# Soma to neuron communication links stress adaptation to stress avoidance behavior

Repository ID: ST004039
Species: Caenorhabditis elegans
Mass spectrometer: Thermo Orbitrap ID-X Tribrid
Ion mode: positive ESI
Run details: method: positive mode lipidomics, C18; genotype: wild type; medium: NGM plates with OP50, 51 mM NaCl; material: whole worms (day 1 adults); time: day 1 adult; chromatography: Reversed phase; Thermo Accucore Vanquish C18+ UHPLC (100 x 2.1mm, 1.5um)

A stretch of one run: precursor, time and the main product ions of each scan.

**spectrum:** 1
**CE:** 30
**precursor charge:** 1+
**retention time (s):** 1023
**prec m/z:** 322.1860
# MZ,I(rel)
59.615,8936
61.893,9795
70.027,10000
100.288,8931
145.609,8018
227.648,8569
$$$$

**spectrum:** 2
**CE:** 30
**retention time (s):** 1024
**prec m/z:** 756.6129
# MZ,I(rel)
90.060,1366
95.085,1595
96.905,1381
109.102,1896
116.020,1400
184.073,1537
198.203,1473
305.812,1678
353.304,10000
365.305,6523
380.271,1675
392.293,1993
404.290,1754
$$$$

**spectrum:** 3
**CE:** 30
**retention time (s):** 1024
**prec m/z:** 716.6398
# MZ,I(rel)
89.060,10000
97.101,3464
133.086,6870
325.276,3809
505.804,3284
$$$$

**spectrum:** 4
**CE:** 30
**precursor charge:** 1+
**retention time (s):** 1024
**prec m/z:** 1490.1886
# MZ,I(rel)
187.181,4465
194.027,5063
541.017,4773
550.117,4727
554.504,5659
577.842,5181
591.574,8242
592.576,5229
617.587,5820
618.589,10000
718.771,4585
$$$$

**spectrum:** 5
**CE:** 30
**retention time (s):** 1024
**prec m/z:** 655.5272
# MZ,I(rel)
84.080,1768
123.116,1569
175.948,1279
323.130,1382
340.322,3469
638.604,2449
655.527,10000
$$$$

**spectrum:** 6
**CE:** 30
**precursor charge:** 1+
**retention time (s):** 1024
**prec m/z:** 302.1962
# MZ,I(rel)
57.687,10000
$$$$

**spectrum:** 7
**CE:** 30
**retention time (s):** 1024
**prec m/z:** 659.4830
# MZ,I(rel)
85.059,3186
89.059,4099
104.992,8984
114.051,3103
133.086,3657
577.482,10000
$$$$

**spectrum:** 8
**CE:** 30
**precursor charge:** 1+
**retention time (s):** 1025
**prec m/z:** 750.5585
# MZ,I(rel)
78.903,283
88.112,10000
141.025,281
213.120,281
292.688,264
359.795,317
616.185,326
750.564,338
$$$$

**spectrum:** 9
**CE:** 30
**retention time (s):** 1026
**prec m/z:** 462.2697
# MZ,I(rel)
88.112,10000
102.128,3867
122.896,2061
192.208,1984
248.291,2341
269.762,2152
$$$$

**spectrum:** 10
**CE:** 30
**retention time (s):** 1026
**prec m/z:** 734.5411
# MZ,I(rel)
85.101,5254
140.119,1477
592.574,3816
593.584,8643
734.539,10000
$$$$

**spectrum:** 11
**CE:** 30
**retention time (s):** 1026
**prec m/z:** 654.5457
# MZ,I(rel)
84.081,5356
88.112,7241
95.086,5483
120.058,7422
140.850,4758
197.811,4001
340.322,10000
367.336,5049
379.245,4885
459.873,4109
$$$$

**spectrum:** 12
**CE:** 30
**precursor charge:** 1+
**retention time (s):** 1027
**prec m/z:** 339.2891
# MZ,I(rel)
111.956,6890
215.944,6875
235.208,6816
339.291,10000
$$$$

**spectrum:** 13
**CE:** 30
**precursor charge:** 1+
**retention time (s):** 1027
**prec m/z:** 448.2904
# MZ,I(rel)
59.061,2325
88.112,10000
209.917,1188
342.302,1166
$$$$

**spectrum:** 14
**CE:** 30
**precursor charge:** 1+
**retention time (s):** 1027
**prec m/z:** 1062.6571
# MZ,I(rel)
119.086,10000
120.089,4106
263.128,2484
380.205,1232
580.473,1449
650.814,1357
732.058,1505
$$$$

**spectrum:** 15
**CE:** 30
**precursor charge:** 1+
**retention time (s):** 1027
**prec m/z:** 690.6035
# MZ,I(rel)
89.059,9204
110.104,10000
112.020,9092
153.084,9556
178.792,9131
313.991,9883
$$$$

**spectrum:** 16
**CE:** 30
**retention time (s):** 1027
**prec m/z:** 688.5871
# MZ,I(rel)
79.324,4397
89.060,5977
114.751,3716
133.086,10000
159.758,3948
178.252,3833
314.398,4434
429.314,4250
$$$$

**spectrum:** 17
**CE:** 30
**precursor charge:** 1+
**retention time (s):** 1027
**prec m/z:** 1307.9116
# MZ,I(rel)
166.159,4644
216.804,2761
340.323,3865
356.700,2454
382.734,3054
514.002,2734
705.584,3145
987.384,3057
1203.592,3442
1271.941,10000
$$$$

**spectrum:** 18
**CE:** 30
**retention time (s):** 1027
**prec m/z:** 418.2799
# MZ,I(rel)
59.060,6758
74.096,4629
88.112,10000
102.127,5664
199.244,4861
270.904,4734
$$$$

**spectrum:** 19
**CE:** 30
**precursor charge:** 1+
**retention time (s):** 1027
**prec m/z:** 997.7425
# MZ,I(rel)
680.658,10000
723.709,3579
766.058,3164
830.649,3589
$$$$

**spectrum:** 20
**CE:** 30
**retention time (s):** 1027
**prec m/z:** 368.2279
# MZ,I(rel)
50.898,9395
116.049,10000
277.750,9902
$$$$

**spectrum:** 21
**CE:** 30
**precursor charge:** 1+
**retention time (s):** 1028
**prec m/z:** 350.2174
# MZ,I(rel)
50.547,8276
63.380,9644
67.705,9570
120.852,10000
224.277,8286
$$$$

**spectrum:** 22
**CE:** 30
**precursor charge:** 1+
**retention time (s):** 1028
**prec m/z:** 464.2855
# MZ,I(rel)
74.096,10000
88.112,3901
161.834,2141
436.301,2373
$$$$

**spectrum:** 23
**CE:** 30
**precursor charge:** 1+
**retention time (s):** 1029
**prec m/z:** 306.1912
# MZ,I(rel)
64.894,9082
67.854,10000
108.113,9341
$$$$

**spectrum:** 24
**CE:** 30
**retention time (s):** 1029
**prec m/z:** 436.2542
# MZ,I(rel)
57.070,700
71.086,1377
149.023,10000
167.034,1877
$$$$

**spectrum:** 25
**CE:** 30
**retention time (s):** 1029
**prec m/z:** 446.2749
# MZ,I(rel)
88.112,10000
170.792,2710
181.083,3020
281.203,2666
$$$$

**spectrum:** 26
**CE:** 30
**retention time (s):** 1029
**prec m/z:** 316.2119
# MZ,I(rel)
54.788,6128
60.343,5757
61.460,5718
111.044,7217
305.878,6641
316.213,10000
$$$$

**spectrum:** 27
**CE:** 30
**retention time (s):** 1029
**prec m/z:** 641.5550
# MZ,I(rel)
84.098,6792
217.000,5737
384.317,10000
$$$$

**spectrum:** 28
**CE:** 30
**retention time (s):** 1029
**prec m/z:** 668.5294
# MZ,I(rel)
74.096,6250
90.072,3220
102.097,3264
196.069,2896
445.740,3491
649.235,3550
668.536,10000
$$$$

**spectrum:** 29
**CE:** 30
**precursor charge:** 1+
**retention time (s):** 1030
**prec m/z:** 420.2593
# MZ,I(rel)
51.981,9541
59.060,10000
79.893,7505
88.103,7642
89.053,9990
250.268,8643
$$$$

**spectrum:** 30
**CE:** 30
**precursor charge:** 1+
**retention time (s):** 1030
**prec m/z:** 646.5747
# MZ,I(rel)
71.842,544
646.574,10000
$$$$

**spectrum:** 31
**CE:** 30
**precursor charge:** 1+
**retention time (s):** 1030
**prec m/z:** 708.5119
# MZ,I(rel)
85.081,1323
495.268,9292
496.266,1815
510.759,1180
551.329,10000
552.326,1411
607.393,8081
663.452,4172
$$$$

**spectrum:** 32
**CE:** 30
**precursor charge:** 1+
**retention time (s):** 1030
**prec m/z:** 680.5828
# MZ,I(rel)
88.112,9292
140.177,3967
188.243,4116
324.243,4514
495.268,7422
551.326,10000
607.389,5366
$$$$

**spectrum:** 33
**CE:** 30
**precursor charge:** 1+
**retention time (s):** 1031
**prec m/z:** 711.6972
# MZ,I(rel)
87.092,155
88.112,10000
118.122,439
143.879,197
$$$$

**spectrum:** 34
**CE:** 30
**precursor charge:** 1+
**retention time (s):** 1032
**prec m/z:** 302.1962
# MZ,I(rel)
50.070,10000
159.041,7767
179.915,8396
$$$$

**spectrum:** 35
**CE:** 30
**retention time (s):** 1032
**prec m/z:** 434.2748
# MZ,I(rel)
88.112,10000
134.108,5635
233.894,5649
251.992,7026
$$$$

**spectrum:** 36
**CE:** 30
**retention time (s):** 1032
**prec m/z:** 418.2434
# MZ,I(rel)
63.885,8193
88.112,10000
101.015,6479
212.049,8354
$$$$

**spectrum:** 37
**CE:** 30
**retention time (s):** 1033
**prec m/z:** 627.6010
# MZ,I(rel)
238.252,1317
239.256,1613
250.253,6323
251.257,7007
252.261,3323
268.263,3352
269.267,2925
286.274,3333
287.277,1707
304.284,1296
305.289,847
591.584,3311
608.592,1155
609.600,10000
$$$$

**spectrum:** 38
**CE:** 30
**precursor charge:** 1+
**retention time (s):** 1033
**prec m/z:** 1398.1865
# MZ,I(rel)
184.073,919
626.040,909
633.582,10000
634.590,1454
776.368,772
1092.716,928
$$$$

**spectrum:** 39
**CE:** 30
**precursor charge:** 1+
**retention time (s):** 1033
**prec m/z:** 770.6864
# MZ,I(rel)
87.034,4753
113.059,10000
184.074,9438
268.231,4622
275.748,4761
365.306,6221
411.697,5410
$$$$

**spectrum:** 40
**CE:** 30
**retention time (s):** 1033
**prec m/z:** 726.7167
# MZ,I(rel)
80.083,624
102.127,10000
103.131,1128
113.060,1282
197.078,547
308.332,2030
437.689,770
$$$$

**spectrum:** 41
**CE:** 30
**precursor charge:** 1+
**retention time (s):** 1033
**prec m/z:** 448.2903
# MZ,I(rel)
84.006,2678
88.112,10000
101.059,3169
137.841,4563
241.232,3052
283.769,2888
376.429,3381
$$$$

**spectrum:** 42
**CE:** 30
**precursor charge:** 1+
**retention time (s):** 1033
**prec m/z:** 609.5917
# MZ,I(rel)
95.085,365
238.253,1805
239.256,2751
240.259,1520
250.253,6216
251.256,10000
252.260,6172
253.262,1027
268.263,994
269.267,1431
270.269,967
579.578,622
591.582,1473
609.597,1445
$$$$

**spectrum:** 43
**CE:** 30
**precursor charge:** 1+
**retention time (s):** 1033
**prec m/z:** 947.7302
# MZ,I(rel)
192.066,10000
240.090,4700
400.238,5146
563.613,4580
585.846,4294
625.287,4727
749.222,4954
947.720,4724
$$$$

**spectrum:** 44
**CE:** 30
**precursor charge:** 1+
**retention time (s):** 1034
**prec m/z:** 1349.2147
# MZ,I(rel)
181.217,1628
238.254,2456
250.252,10000
343.007,1498
500.507,1537
576.576,1733
588.566,3328
606.585,2289
$$$$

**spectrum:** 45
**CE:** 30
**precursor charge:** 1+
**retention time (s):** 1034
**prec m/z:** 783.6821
# MZ,I(rel)
184.073,10000
255.148,3218
321.258,2671
508.714,2659
$$$$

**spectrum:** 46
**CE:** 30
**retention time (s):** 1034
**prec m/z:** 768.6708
# MZ,I(rel)
104.110,8696
164.009,9312
564.096,9419
725.545,10000
$$$$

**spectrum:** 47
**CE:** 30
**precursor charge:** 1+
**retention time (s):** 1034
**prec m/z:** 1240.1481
# MZ,I(rel)
168.162,1111
499.715,1180
616.565,9248
617.562,1484
646.576,10000
646.703,1527
1139.518,1415
$$$$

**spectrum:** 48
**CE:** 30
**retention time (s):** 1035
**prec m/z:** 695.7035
# MZ,I(rel)
73.780,3174
95.260,3921
102.128,10000
250.252,4885
$$$$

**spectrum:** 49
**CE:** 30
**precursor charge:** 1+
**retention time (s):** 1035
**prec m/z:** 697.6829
# MZ,I(rel)
74.096,10000
81.046,2334
256.153,2406
315.051,2749
$$$$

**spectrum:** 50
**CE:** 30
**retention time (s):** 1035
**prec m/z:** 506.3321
# MZ,I(rel)
54.240,2656
55.764,3196
62.446,2888
88.112,10000
174.504,2715
264.634,3396
299.632,2856
407.524,2920
452.953,3254
490.435,3330
$$$$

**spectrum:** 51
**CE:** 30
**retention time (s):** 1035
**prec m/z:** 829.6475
# MZ,I(rel)
95.085,900
125.089,854
184.073,10000
197.083,1858
401.839,870
710.850,871
$$$$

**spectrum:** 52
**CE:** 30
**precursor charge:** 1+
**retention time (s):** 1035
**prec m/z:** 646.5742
# MZ,I(rel)
646.289,65
646.348,50
646.574,10000
646.800,61
646.857,75
$$$$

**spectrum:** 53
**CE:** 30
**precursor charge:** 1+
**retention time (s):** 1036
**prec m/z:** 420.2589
# MZ,I(rel)
54.047,7832
54.305,9683
70.489,8569
99.701,7983
147.275,8276
147.732,9155
218.246,10000
$$$$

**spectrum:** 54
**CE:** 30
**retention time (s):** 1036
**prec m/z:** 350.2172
# MZ,I(rel)
72.771,10000
91.157,7305
97.290,7563
106.164,7759
154.259,7354
164.596,7695
171.063,7642
298.584,7744
321.593,8823
$$$$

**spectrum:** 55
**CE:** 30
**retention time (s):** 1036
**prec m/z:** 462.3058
# MZ,I(rel)
50.910,4021
69.895,3899
88.112,10000
102.128,7324
186.199,3940
276.923,3984
356.797,4160
357.714,3782
431.485,4365
$$$$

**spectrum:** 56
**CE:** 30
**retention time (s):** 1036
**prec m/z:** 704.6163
# MZ,I(rel)
201.862,2267
379.934,2471
409.331,3857
419.321,3340
553.904,2325
575.980,2507
585.489,2412
669.912,2281
704.622,10000
$$$$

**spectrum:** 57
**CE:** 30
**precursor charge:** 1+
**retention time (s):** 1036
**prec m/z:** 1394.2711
# MZ,I(rel)
179.685,7231
184.074,10000
203.486,6270
210.502,6108
361.928,6040
578.211,6890
$$$$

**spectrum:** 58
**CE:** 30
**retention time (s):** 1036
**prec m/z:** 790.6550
# MZ,I(rel)
86.096,294
104.107,114
125.000,144
133.086,126
184.073,10000
185.076,1616
186.078,148
396.989,101
548.699,107
$$$$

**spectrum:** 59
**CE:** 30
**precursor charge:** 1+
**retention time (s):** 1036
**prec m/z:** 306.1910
# MZ,I(rel)
72.715,9243
74.573,9692
77.168,10000
126.938,8936
201.596,9448
296.587,9189
$$$$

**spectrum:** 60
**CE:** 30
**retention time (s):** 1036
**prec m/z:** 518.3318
# MZ,I(rel)
59.061,6758
88.112,9458
102.128,10000
114.338,6201
155.556,6733
$$$$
